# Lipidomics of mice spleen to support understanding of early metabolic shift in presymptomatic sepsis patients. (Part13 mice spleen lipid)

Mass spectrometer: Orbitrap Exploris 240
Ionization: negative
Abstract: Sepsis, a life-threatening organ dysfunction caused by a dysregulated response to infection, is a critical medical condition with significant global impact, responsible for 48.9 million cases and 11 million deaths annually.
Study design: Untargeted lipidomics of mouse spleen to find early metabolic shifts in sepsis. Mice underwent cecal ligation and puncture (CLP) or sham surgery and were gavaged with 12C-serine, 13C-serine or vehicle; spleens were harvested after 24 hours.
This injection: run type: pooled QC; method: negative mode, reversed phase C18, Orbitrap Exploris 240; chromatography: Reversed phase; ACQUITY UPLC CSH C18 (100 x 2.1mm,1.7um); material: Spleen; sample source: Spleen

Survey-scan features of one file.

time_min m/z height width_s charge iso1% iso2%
1.09 373.045 1.9e6 3 1 27 16
1.09 507.939 1.5e6 4 1 34 49
1.09 552.273 1.3e6 3 1 30 -
1.09 828.113 1.2e6 3 1 82 -
1.09 517.968 9.6e5 4 1 36 20
1.10 500.278 4.3e6 4 1 27 5
1.11 319.228 1.4e6 3 1 25 -
1.14 528.273 1.8e6 3 1 30 7
1.26 489.050 3.0e6 4 1 35 20
1.26 507.975 1.9e6 4 1 37 54
1.26 518.004 8.5e5 3 1 33 -
1.26 497.946 7.2e5 3 1 34 86
1.29 473.282 8.0e5 4 1 30 5
1.34 566.346 1.6e6 4 1 33 7
1.35 540.330 7.4e6 4 1 27 5
1.35 503.066 4.9e6 6 1 36 24
1.35 532.019 1.9e6 5 1 39 22
1.35 417.135 1.3e6 3 1 24 5
1.35 533.059 1.0e6 3 1 37 27
1.35 511.962 9.3e5 6 1 35 75
1.35 551.983 7.5e5 3 1 42 60
1.35 436.059 7.2e5 3 1 29 38
1.36 521.991 3.0e6 6 1 41 51
1.36 297.047 1.3e6 5 - - -
1.37 528.309 8.8e5 4 1 28 13
1.39 563.033 1.1e6 4 1 41 28
1.41 573.390 2.7e6 4 1 28 5
1.41 452.278 1.3e6 4 1 27 -
1.42 577.085 2.4e7 4 1 45 26
1.42 596.009 9.2e6 5 1 45 59
1.42 585.981 5.4e6 5 1 46 91
1.42 606.038 4.6e6 5 1 52 30
1.42 976.150 2.5e6 3 1 83 72
1.42 223.028 1.9e6 3 - - -
1.42 239.060 1.8e6 3 - - -
1.42 202.079 1.5e6 5 1 13 -
1.42 1014.125 1.1e6 3 1 67 46
1.42 1012.126 1.0e6 3 1 91 -
1.42 373.045 9.7e5 3 1 34 22
1.42 993.202 7.7e5 3 1 97 86
1.42 645.992 7.5e5 5 1 53 70
1.44 589.977 1.7e6 5 1 31 17
1.49 678.978 1.2e6 3 1 23 -
1.49 478.294 8.4e5 4 1 27 4
1.51 426.103 1.3e6 3 1 23 64
1.51 462.080 7.7e5 3 1 20 84
1.52 563.033 8.3e5 4 1 44 31
1.62 436.283 9.6e5 4 1 23 4
1.76 235.926 7.6e5 3 - - -
1.76 249.978 7.1e5 3 1 10 -
1.80 473.073 3.2e6 4 1 30 16
1.81 491.998 1.2e6 4 1 33 50
1.81 481.969 7.1e5 4 1 37 78
1.91 568.362 3.0e6 5 1 30 6
2.00 663.994 2.7e6 5 1 40 14
2.00 202.079 2.3e6 4 1 12 -
2.00 697.974 8.9e5 5 1 54 62
2.00 695.976 7.9e5 5 1 44 -
2.00 203.087 7.6e5 4 - - -
2.01 651.104 2.4e7 5 1 51 36
2.01 659.999 6.5e6 5 1 55 94
2.01 680.057 3.7e6 5 1 52 38
2.01 1124.187 2.5e6 3 1 93 96
2.01 1162.162 2.3e6 4 1 69 45
2.01 1160.164 1.6e6 4 1 100 -
2.01 1141.239 1.4e6 3 1 92 83
2.01 720.011 8.8e5 5 1 48 75
2.03 670.028 7.6e6 5 1 53 69
2.03 239.060 5.9e6 4 - - -
2.03 223.028 3.5e6 4 - - -
2.03 480.309 3.0e6 4 1 27 5
2.03 313.078 2.9e6 4 1 18 12
2.03 581.140 1.2e6 4 1 44 36
2.03 571.111 1.1e6 5 1 47 63
2.03 240.058 7.6e5 4 - - -
2.04 327.233 8.0e5 4 1 20 -
2.07 454.134 1.5e6 4 - - -
2.13 490.111 1.8e6 3 1 25 94
2.15 456.131 2.1e6 3 - - -
2.18 667.533 1.7e7 4 1 42 9
2.18 666.536 3.8e6 4 - - -
2.18 445.238 3.5e6 6 1 25 4
2.18 311.169 1.4e6 5 1 17 4
2.18 304.914 1.3e6 113 - - -
2.18 325.184 1.3e6 5 1 23 4
2.18 421.226 9.0e5 4 1 20 -
2.23 567.088 6.7e6 3 1 50 33
2.23 454.134 3.8e6 5 1 24 63
2.23 521.082 1.9e6 3 1 47 33
2.23 490.111 1.9e6 5 1 22 95
2.23 303.233 1.0e6 3 1 22 -
2.25 671.099 8.8e5 4 1 61 46
2.35 577.085 1.7e7 5 1 45 27
2.35 596.009 8.3e6 5 1 42 57
2.35 585.981 7.6e6 4 1 50 94
2.35 589.975 2.5e6 4 1 29 15
2.35 202.079 2.0e6 5 1 14 -
2.35 977.150 8.7e5 3 1 67 43
2.35 976.150 8.0e5 3 - - -
2.35 549.090 7.4e5 4 1 42 51
2.37 497.093 5.6e6 4 1 39 57
2.37 575.109 2.3e6 5 1 49 -
2.38 461.116 3.6e7 5 1 41 24
2.38 507.121 1.7e7 5 1 42 27
2.38 606.038 2.0e6 6 1 45 26
2.38 465.111 8.6e5 5 1 30 -
2.38 923.238 8.2e5 3 1 89 67
2.40 440.074 7.7e5 4 1 21 109
2.42 623.090 1.6e6 5 1 44 30
2.69 465.304 8.2e5 5 1 29 4
2.83 219.845 7.1e5 31 - - -
2.92 734.018 6.6e6 6 - - -
2.92 738.013 2.9e6 6 1 45 24
2.92 202.079 2.2e6 5 1 15 -
2.93 725.122 2.0e7 6 1 59 44
2.93 313.078 1.2e7 5 1 22 14
2.93 744.047 5.8e6 6 1 63 81
2.93 655.159 5.7e6 5 1 59 46
2.93 754.075 2.7e6 6 1 62 48
2.93 239.060 2.4e6 4 - - -
2.93 1310.201 2.2e6 5 1 81 66
2.93 645.130 2.0e6 5 1 57 77
2.93 1272.225 1.8e6 5 1 118 -
2.93 1308.202 1.5e6 5 1 107 -
2.93 387.097 1.1e6 4 1 30 17
2.93 1289.277 1.1e6 5 1 107 -
2.93 794.031 7.5e5 6 1 62 69
2.94 223.028 1.1e6 5 - - -
2.94 297.047 9.5e5 5 1 22 16
2.95 736.016 6.7e6 6 1 55 -
2.95 735.019 3.9e6 6 - - -
2.95 771.992 1.1e6 6 - - -
2.95 769.995 8.3e5 6 - - -
3.00 518.143 8.2e5 4 1 23 81
3.02 482.166 2.8e6 5 1 23 56
3.02 492.194 1.0e6 5 1 28 32
3.03 595.101 9.3e5 4 1 54 38
3.05 416.074 9.8e5 5 1 19 90
3.12 482.166 3.1e6 3 1 26 63
3.12 518.142 2.4e6 3 1 25 84
3.14 473.270 2.1e6 7 1 28 5
3.15 311.169 1.8e6 5 1 20 5
3.16 723.595 1.7e7 3 1 45 12
3.16 722.598 4.1e6 3 - - -
3.16 393.277 2.0e6 3 1 26 34
3.16 325.184 2.0e6 5 1 21 4
3.16 421.226 1.2e6 5 1 29 -
3.16 339.200 1.1e6 5 1 22 6
3.16 808.572 9.6e5 4 1 39 12
3.16 297.153 7.9e5 5 1 18 -
3.16 502.223 7.3e5 6 1 33 6
3.18 671.099 9.1e5 4 1 63 52
3.19 641.107 1.3e6 3 1 58 38
3.20 482.166 5.9e6 3 1 26 66
3.20 206.973 3.7e6 33 1 5 2
3.20 518.142 3.3e6 4 1 24 96
3.20 492.194 1.7e6 3 1 23 26
3.20 522.136 1.0e6 3 1 25 12
3.25 521.083 3.7e6 4 1 46 31
3.25 725.125 1.9e6 4 1 62 43
3.25 647.109 1.4e6 3 1 60 48
3.25 611.133 1.3e6 4 1 52 36
3.25 581.140 1.0e6 8 1 55 31
3.26 700.020 9.0e5 3 1 51 61
3.27 445.084 1.4e7 4 1 42 26
3.27 651.103 7.9e6 3 1 48 35
3.27 670.028 6.6e6 3 1 55 68
3.27 659.999 2.7e6 3 1 55 102
3.27 680.057 2.6e6 4 1 53 40
3.27 571.111 1.9e6 4 1 48 68
3.27 202.079 1.4e6 4 1 12 -
3.27 535.135 1.4e6 3 1 47 35
3.28 663.994 9.3e5 3 1 40 20
3.46 725.125 4.0e6 4 1 59 -
3.47 521.082 6.7e6 3 1 46 32
3.47 727.098 4.6e6 4 1 64 47
3.47 746.025 4.3e6 4 1 56 70
3.47 735.996 3.1e6 4 1 56 104
3.47 611.132 1.9e6 3 1 64 39
3.47 756.054 1.7e6 4 1 55 39
3.47 739.992 1.3e6 3 1 39 21
3.47 202.079 1.1e6 3 1 10 -
3.47 647.109 1.1e6 4 1 58 73
3.47 674.128 9.8e5 4 1 61 43
3.73 812.032 3.1e6 7 1 45 24
3.74 202.079 2.8e6 5 1 16 -
3.74 865.502 1.5e6 4 1 49 12
3.75 729.177 2.3e7 3 1 67 50
3.75 799.141 1.5e7 5 1 72 55
3.75 313.078 1.2e7 3 1 21 12
3.75 239.060 7.9e6 3 - - -
3.75 808.037 5.7e6 7 1 68 107
3.75 387.097 5.5e6 4 1 35 18
3.75 818.065 5.1e6 7 1 68 84
3.75 719.149 4.7e6 4 1 68 86
3.75 223.028 3.3e6 4 - - -
3.75 828.094 2.3e6 6 1 77 46
3.75 1421.264 2.1e6 4 1 96 74
3.75 1420.263 1.4e6 4 - - -
3.75 1456.240 1.3e6 4 1 125 -
3.75 1438.316 1.3e6 4 1 105 71
3.75 846.011 1.2e6 7 - - -
3.75 755.175 1.0e6 4 - - -
3.75 240.059 9.7e5 4 1 15 -
3.75 297.047 9.4e5 4 - - -
3.75 756.175 8.5e5 4 1 51 36
3.75 844.013 8.5e5 7 1 53 -
3.75 1437.315 8.3e5 4 - - -
3.75 203.087 7.5e5 5 - - -
3.75 241.057 7.1e5 4 - - -
3.75 848.009 7.1e5 7 1 57 -
3.77 519.103 1.8e6 5 1 50 34
3.80 725.121 8.3e5 4 1 70 44
3.80 744.047 8.2e5 4 1 55 66
3.93 841.502 9.2e5 5 1 54 15
4.03 444.106 1.4e6 5 1 23 88
4.04 595.101 4.7e6 4 1 54 39
4.05 817.502 1.9e6 5 1 50 13
4.11 799.142 7.8e5 7 1 68 48
4.16 739.156 1.2e6 5 1 62 42
4.16 748.052 8.7e5 4 1 57 91
4.29 793.502 2.2e6 5 1 51 14
4.35 671.099 1.0e6 9 1 59 44
4.40 916.006 7.5e5 7 1 61 54
4.41 743.139 2.7e6 7 1 69 53
4.43 769.502 2.3e6 5 1 46 13
4.44 202.079 7.9e5 7 1 11 -
4.45 755.096 3.9e6 5 1 57 44
4.45 763.992 3.0e6 5 1 61 102
4.45 774.021 2.0e6 5 1 57 72
4.45 767.988 1.3e6 5 1 48 22
4.45 755.961 8.8e5 5 1 53 47
4.45 727.101 7.1e5 5 1 57 52
4.47 654.302 1.0e6 4 1 28 -
4.50 564.344 1.2e6 5 1 38 7
4.68 219.845 7.1e5 42 - - -
4.74 882.055 5.2e6 8 1 72 -
4.74 918.032 7.1e5 8 - - -
4.75 885.053 3.5e6 8 1 81 -
4.75 920.030 1.1e6 8 - - -
4.75 203.087 9.2e5 5 - - -
4.75 888.050 9.1e5 8 1 40 -
4.76 873.159 1.2e7 6 1 72 61
4.76 892.084 4.4e6 8 1 77 91
4.76 202.079 3.5e6 5 1 9 -
4.76 820.186 1.3e6 5 1 69 68
4.76 225.025 9.0e5 5 - - -
4.76 224.027 9.0e5 5 - - -
4.77 803.196 2.8e7 4 1 73 61
4.77 239.060 2.1e7 4 - - -
4.77 223.028 8.1e6 4 - - -
4.77 793.167 4.8e6 5 1 75 85
4.77 313.078 4.1e6 4 1 20 13
4.77 387.097 2.7e6 4 1 35 19
4.77 240.059 2.6e6 5 1 10 9
4.77 241.056 2.3e6 4 - - -
4.77 902.113 2.1e6 6 1 77 57
4.77 829.193 9.7e5 5 1 73 74
4.80 884.053 6.4e6 8 - - -
4.80 921.030 7.6e5 8 1 87 56
4.81 654.302 8.2e5 5 1 35 -
4.85 819.517 1.3e6 7 1 52 17
4.92 916.006 1.7e6 5 1 61 46
4.92 905.112 1.4e6 5 1 71 63
4.92 914.009 1.3e6 5 1 77 -
4.92 924.037 7.7e5 5 1 69 89
4.93 789.144 3.1e6 5 1 73 59
4.93 671.099 2.2e6 5 1 59 47
4.93 743.139 2.0e6 5 1 69 56
5.12 821.533 8.7e5 6 1 57 21
5.15 795.517 1.6e6 5 1 46 15
5.17 695.130 3.1e6 5 1 53 37
5.17 714.054 2.0e6 6 1 54 67
5.17 704.025 1.7e6 5 1 55 92
5.18 409.311 2.3e6 5 1 27 5
5.29 878.032 2.9e6 5 1 73 92
5.29 870.001 1.6e6 5 1 59 49
5.29 868.003 1.4e6 5 1 77 -
5.30 779.115 2.7e6 5 1 66 88
5.30 806.134 2.7e6 5 1 70 63
5.30 859.112 2.3e6 5 1 84 61
5.30 202.079 1.3e6 6 1 12 -
5.30 888.061 8.3e5 6 1 79 59
5.31 743.139 1.4e7 5 1 69 55
5.31 857.131 3.2e6 6 1 81 -
5.33 771.517 2.9e6 6 1 46 12
5.36 806.497 9.3e5 7 1 50 22
5.39 898.559 7.1e5 6 1 57 19
5.42 813.174 1.5e6 6 1 61 45
5.42 832.099 7.0e5 6 1 72 76
5.43 822.070 1.3e6 5 1 62 106
5.53 857.518 2.9e6 5 1 54 15
5.54 743.139 2.5e6 5 1 70 58
5.54 857.131 8.5e5 5 1 71 -
5.55 878.032 1.5e6 5 1 72 87
5.55 859.104 1.3e6 6 1 73 66
5.67 206.973 3.2e6 78 - - -
5.69 883.533 2.4e6 7 1 57 19
5.74 782.497 1.3e6 7 1 49 15
5.74 824.544 9.3e5 7 1 53 14
5.75 874.559 9.8e5 13 1 54 -
5.77 219.845 8.0e5 77 - - -
5.84 893.155 9.1e5 7 1 88 73
5.97 789.144 2.1e6 6 1 74 55
5.97 743.138 2.0e6 6 1 67 57
5.97 857.131 1.9e6 7 1 71 -
5.97 859.111 1.5e6 6 1 76 66
5.97 870.001 1.2e6 6 1 63 55
5.98 878.032 1.6e6 6 1 71 82
5.98 800.544 1.5e6 14 1 46 13
5.98 868.003 1.1e6 6 1 67 -
5.98 779.115 8.8e5 6 1 69 92
6.08 797.165 2.0e6 5 1 67 48
6.08 786.507 1.3e6 10 1 48 16
6.08 845.146 1.0e6 5 1 76 48
6.09 850.560 4.2e6 7 1 55 16
6.09 864.071 7.2e5 4 1 81 100
6.10 729.178 9.8e6 6 1 66 47
6.10 521.083 1.4e6 6 1 45 29
6.11 611.132 9.9e5 6 1 56 34
6.13 966.103 4.5e6 10 - - -
6.14 947.178 1.0e7 8 1 85 70
6.15 867.186 3.7e6 6 1 76 -
6.15 202.079 2.3e6 7 1 11 -
6.15 894.205 1.4e6 6 - - -
6.15 241.056 1.3e6 6 - - -
6.15 203.087 7.8e5 6 - - -
6.15 979.133 7.4e5 9 1 47 21
6.15 224.027 7.3e5 6 - - -
6.17 877.215 2.4e7 6 1 76 68
6.17 239.060 1.4e7 6 - - -
6.17 313.078 6.3e6 6 1 21 12
6.17 223.028 5.9e6 6 - - -
6.17 869.184 4.1e6 6 1 54 37
6.17 240.059 1.9e6 6 1 8 7
6.17 895.205 1.3e6 6 1 73 39
6.17 903.211 1.0e6 6 1 76 53
6.17 952.175 7.8e5 8 1 42 -
6.18 968.101 4.4e6 10 1 65 44
6.18 976.132 1.7e6 9 1 94 75
6.19 967.103 3.5e6 10 - - -
6.20 958.072 5.5e6 10 1 69 58
6.20 956.074 4.3e6 10 1 83 -
6.21 994.048 8.1e5 10 1 64 75
6.21 823.549 7.4e5 7 - - -
6.31 729.177 1.7e7 6 1 66 50
6.31 593.122 7.7e6 6 1 55 37
6.31 797.165 5.3e6 7 1 68 -
6.31 719.149 4.7e6 6 1 63 81
6.31 799.142 3.8e6 6 1 71 60
6.31 683.172 3.5e6 6 1 61 51
6.31 746.168 2.2e6 6 1 63 51
6.32 818.065 5.4e6 7 1 64 83
6.32 810.034 4.2e6 6 1 60 48
6.32 808.037 3.8e6 6 1 65 -
6.33 828.094 1.8e6 5 1 60 47
6.35 826.560 3.9e6 7 1 50 15
6.46 219.845 7.3e5 19 - - -
6.50 828.094 1.1e7 6 1 67 50
6.50 822.062 4.0e6 6 1 42 14
6.50 842.146 7.1e5 6 1 74 -
6.51 762.507 2.0e6 7 1 48 16
6.51 773.533 1.3e6 7 1 47 -
6.51 869.554 9.3e5 6 1 51 -
6.54 818.065 1.3e7 6 1 72 82
6.54 808.037 4.8e6 6 1 74 107
6.54 202.079 4.2e6 7 1 13 -
6.54 731.176 9.6e5 7 1 34 17
6.54 816.071 7.5e5 7 1 79 -
6.55 799.138 1.3e7 5 1 71 52
6.55 797.165 5.7e6 7 1 72 -
6.55 203.087 1.2e6 7 - - -
6.56 719.148 8.1e6 6 1 65 77
6.56 746.168 5.1e6 5 1 70 51
6.56 740.546 1.9e6 6 1 34 -
6.56 755.174 1.7e6 5 1 78 49
6.56 773.069 1.1e6 5 1 77 73
6.57 593.122 1.2e8 6 1 56 40
6.57 683.172 1.9e7 6 1 67 49
6.57 639.127 3.8e6 7 1 60 38
6.57 729.177 1.5e6 7 1 68 -
6.58 521.082 8.9e5 6 1 38 30
6.62 893.155 8.7e5 7 - - -
6.64 546.189 7.3e6 7 1 31 89
6.64 600.225 1.8e6 5 1 45 65
6.65 550.183 2.0e6 7 1 33 -
6.65 421.226 7.5e5 6 1 24 -
6.65 215.868 7.3e5 7 - - -
6.67 556.218 3.7e6 5 1 35 64
6.67 547.322 1.6e6 6 1 28 7
6.67 610.254 8.6e5 5 1 45 30
6.67 239.949 8.2e5 6 - - -
6.68 206.973 8.3e6 14 1 5 2
6.68 591.329 2.0e6 7 - - -
6.68 221.025 1.2e6 14 - - -
6.73 249.978 1.8e6 4 - - -
6.73 235.926 1.7e6 4 - - -
6.73 815.552 1.1e6 8 1 45 13
6.78 747.565 1.1e7 7 1 45 12
6.78 909.550 7.2e5 6 1 45 19
